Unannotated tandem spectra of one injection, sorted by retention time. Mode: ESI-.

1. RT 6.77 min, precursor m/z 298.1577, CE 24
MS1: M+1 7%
85.026 13
91.915 14
296.105 15
298.157 100

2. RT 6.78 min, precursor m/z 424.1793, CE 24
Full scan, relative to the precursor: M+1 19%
52.134 6
61.987 18
62.767 7
76.440 7
84.787 7
106.200 8
286.373 9
339.199 100
340.204 33

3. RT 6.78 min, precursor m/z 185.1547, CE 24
50.054 7
59.013 11
73.031 8
92.074 21
115.919 17
141.127 17
154.966 9
185.154 100

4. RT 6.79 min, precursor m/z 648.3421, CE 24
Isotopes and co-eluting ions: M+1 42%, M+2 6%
50.384 5
51.324 6
61.391 6
61.987 100
65.714 5
67.669 5
68.492 5
94.377 5
99.267 6
101.710 6
108.372 6
187.894 6
406.586 6

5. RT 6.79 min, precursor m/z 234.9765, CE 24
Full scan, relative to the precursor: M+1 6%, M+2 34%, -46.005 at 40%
59.013 100
191.984 4

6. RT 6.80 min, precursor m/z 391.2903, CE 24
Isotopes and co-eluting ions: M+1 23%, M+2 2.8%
59.013 100

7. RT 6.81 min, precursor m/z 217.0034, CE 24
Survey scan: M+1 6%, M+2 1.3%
59.013 100
92.076 10
127.144 6
171.885 8
174.992 50
180.061 7
199.879 6
215.011 11
217.003 51

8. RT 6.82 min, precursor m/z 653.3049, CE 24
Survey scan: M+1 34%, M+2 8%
75.954 20
91.941 17
98.908 21
162.927 17
266.024 19
615.918 23
653.309 100

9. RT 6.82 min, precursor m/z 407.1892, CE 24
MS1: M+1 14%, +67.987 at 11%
78.958 26
98.034 18
250.033 21
276.193 24
325.184 34
339.200 100
384.318 23

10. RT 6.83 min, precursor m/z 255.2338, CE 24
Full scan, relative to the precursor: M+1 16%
253.218 2
255.233 100

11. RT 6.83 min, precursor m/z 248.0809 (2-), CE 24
50.360 10
82.106 13
97.784 15
97.800 13
100.982 14
107.807 13
136.998 17
181.082 15
231.015 13
248.081 100
456.734 15

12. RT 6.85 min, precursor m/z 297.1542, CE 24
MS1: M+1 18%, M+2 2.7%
51.049 2
297.154 100

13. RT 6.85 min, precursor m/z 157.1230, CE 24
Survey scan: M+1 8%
57.974 7
59.012 10
98.938 8
100.932 24
111.081 3
113.096 9
113.925 30
115.920 100
116.927 7
155.108 3
157.123 71

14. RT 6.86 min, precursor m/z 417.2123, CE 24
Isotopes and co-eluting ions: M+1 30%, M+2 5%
70.769 6
147.367 6
228.372 8
369.249 8
417.212 100

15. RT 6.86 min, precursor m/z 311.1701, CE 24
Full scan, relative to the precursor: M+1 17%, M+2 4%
66.887 1
118.100 1
183.013 2
201.178 1
311.170 100

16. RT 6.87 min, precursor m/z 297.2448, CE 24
297.127 3
297.154 100
297.188 4
297.244 28
297.278 6

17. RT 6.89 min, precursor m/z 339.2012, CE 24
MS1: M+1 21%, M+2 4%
61.987 1
78.091 1
176.898 1
183.013 1
317.775 1
323.878 1
339.201 100

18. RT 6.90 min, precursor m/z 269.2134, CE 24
59.013 60
92.075 11
121.835 10
267.233 24
269.213 100

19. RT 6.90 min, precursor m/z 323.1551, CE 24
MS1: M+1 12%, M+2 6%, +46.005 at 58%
138.169 30
191.056 30
199.810 26
281.976 25
323.156 100

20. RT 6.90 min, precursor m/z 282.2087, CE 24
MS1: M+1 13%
73.027 23
97.016 36
120.051 29
139.168 30
239.202 34
251.234 28
280.253 28
282.208 100

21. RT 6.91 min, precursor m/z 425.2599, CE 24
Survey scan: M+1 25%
82.095 8
115.106 9
152.128 9
180.000 9
339.201 25
425.258 100

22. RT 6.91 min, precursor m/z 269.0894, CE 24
58.074 9
59.012 100
126.154 13
151.112 12
202.164 12
218.105 12
237.872 15
267.234 16

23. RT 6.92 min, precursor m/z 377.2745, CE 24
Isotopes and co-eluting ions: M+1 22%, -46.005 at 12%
61.959 79
299.728 100
304.342 88
343.996 96

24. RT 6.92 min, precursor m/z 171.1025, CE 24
61.987 16
83.024 13
84.058 9
85.980 11
89.023 17
92.073 14
127.112 28
169.085 12
171.102 100

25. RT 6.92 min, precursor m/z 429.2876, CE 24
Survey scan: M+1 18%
60.953 44
83.049 100
227.202 52
229.268 46
297.166 41
303.927 41
418.466 45
427.265 57

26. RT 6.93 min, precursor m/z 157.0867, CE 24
57.974 6
59.012 8
98.938 6
100.932 27
113.096 6
113.925 22
115.920 100
116.928 5
154.946 3
157.086 17

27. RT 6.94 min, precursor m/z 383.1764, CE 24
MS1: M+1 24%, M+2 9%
59.013 100
59.382 9
69.471 10
127.009 10
148.491 10
268.393 11
323.155 39
379.567 12

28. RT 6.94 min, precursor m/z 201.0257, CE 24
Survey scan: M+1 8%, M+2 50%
59.013 86
61.987 17
112.090 10
116.928 71
156.894 11
177.022 11
199.134 24
199.170 100
201.025 30

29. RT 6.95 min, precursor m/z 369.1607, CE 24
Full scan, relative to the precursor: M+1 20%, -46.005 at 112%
166.871 100
166.885 90
206.904 76
241.192 91
309.663 93
363.794 96

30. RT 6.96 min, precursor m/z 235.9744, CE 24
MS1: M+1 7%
59.013 100
191.983 4

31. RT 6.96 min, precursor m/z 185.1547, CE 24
54.892 7
59.013 12
83.024 11
115.920 18
135.074 9
185.154 100

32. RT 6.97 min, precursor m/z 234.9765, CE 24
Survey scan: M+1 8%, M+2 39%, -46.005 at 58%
59.013 100
191.984 7
207.952 5
234.975 3

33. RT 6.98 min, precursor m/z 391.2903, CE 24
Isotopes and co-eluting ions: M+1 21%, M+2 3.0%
59.013 100
60.016 3

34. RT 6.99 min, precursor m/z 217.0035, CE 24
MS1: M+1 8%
59.013 100
61.987 9
116.928 7
171.885 12
174.992 56
208.142 8
215.010 26
215.052 9
217.003 45

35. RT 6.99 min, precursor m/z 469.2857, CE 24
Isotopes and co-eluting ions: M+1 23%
51.907 8
115.069 10
380.397 10
408.407 10
469.286 100

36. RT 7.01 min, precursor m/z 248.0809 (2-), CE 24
54.052 12
56.936 15
57.453 13
59.818 12
67.402 14
72.850 14
80.580 16
86.171 16
96.076 16
124.384 14
231.022 17
239.971 17
248.081 100
344.251 18
385.462 19

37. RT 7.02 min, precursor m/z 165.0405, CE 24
59.012 10
90.922 17
116.920 10
129.885 9
149.009 100
165.040 34

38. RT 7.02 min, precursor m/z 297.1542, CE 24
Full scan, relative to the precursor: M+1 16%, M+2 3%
51.043 2
64.948 2
297.154 100

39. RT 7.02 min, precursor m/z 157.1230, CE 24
57.974 7
59.012 10
98.938 9
100.933 33
113.096 6
113.925 19
115.920 100
116.927 7
157.123 63

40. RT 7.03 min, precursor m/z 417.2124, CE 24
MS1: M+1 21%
51.646 12
52.814 11
53.237 11
54.130 12
58.642 17
63.496 12
69.344 15
73.121 13
116.647 14
151.746 15
244.292 18
313.803 16
317.503 17
417.213 100

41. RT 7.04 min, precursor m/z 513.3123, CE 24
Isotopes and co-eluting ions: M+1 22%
91.914 21
92.075 22
154.156 18
207.235 18
251.808 21
261.006 17
513.310 100

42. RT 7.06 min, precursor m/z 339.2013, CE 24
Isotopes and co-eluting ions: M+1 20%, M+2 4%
65.024 1
109.147 1
138.179 1
183.013 1
251.246 1
339.201 100

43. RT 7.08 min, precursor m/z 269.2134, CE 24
54.029 7
59.013 74
60.943 10
63.955 9
67.980 9
82.010 9
267.236 19
269.213 100

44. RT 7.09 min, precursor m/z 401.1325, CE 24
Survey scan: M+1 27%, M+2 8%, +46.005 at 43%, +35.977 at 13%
59.012 23
92.074 56
269.034 100
341.756 32

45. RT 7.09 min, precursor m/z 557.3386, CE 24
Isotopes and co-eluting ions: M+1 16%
53.922 31
114.140 38
148.117 35
199.211 36
220.937 32
337.741 49
400.263 38
421.758 42
557.335 100

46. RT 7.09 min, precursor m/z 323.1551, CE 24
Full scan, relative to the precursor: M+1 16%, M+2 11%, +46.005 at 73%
120.883 19
163.858 19
191.057 29
310.923 20
323.153 100

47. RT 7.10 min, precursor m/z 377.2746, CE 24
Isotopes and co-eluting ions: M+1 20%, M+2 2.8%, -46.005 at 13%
50.900 72
61.965 87
70.100 81
160.865 95
307.776 100

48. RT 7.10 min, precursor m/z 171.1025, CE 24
61.987 10
83.024 14
89.023 11
92.044 10
125.096 15
127.112 30
154.947 14
171.102 100

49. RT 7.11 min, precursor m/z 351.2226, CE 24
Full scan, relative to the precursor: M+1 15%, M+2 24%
54.272 9
58.986 9
59.346 9
91.447 9
114.632 12
216.472 12
344.871 13
351.223 100

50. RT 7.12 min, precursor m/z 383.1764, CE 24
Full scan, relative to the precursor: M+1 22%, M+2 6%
59.012 100
102.987 11
160.106 10
281.313 11
323.155 25
331.198 12
367.252 12

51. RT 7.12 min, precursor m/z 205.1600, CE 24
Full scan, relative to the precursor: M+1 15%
52.046 3
59.013 8
61.987 15
75.929 3
136.930 4
159.958 3
160.976 8
174.992 9
202.988 6
205.160 100

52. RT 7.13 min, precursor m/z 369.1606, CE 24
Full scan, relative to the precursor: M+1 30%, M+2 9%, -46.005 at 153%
61.987 88
92.073 90
152.997 98
264.085 100

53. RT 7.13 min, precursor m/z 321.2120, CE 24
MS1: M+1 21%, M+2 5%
76.939 5
92.072 12
92.077 7
98.008 5
203.194 8
303.930 6
321.211 100

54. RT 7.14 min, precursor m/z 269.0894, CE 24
59.013 100
82.942 13
151.131 15
267.235 33

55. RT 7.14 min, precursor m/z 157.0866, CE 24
57.974 4
59.012 9
98.938 4
99.925 3
100.933 29
113.096 7
113.925 22
115.920 100
116.927 6
139.075 3
157.086 20

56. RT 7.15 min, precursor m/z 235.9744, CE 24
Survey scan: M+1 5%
59.013 100
60.016 3
191.984 6

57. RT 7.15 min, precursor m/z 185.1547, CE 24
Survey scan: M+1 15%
115.920 23
141.090 13
185.154 100

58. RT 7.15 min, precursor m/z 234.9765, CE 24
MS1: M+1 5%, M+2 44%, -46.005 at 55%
59.013 100
191.984 7
207.952 3
233.156 3

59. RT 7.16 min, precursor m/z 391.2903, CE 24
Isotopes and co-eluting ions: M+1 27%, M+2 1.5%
59.013 100

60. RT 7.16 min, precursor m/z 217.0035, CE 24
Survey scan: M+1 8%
59.013 100
59.064 6
61.987 11
122.892 6
171.885 12
174.992 57
215.011 14
217.003 61

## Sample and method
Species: Homo sapiens
Acquired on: Thermo Q Exactive Orbitrap
Genotype: IFITM3 overexpression
Strain: THP1
Material: cultured cells
Run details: group: THP1 Oe-IFITM3; chromatography: Reversed phase; ACQUITY UPLC HSS T3 (150 x 2.1mm,1.8um)
Project: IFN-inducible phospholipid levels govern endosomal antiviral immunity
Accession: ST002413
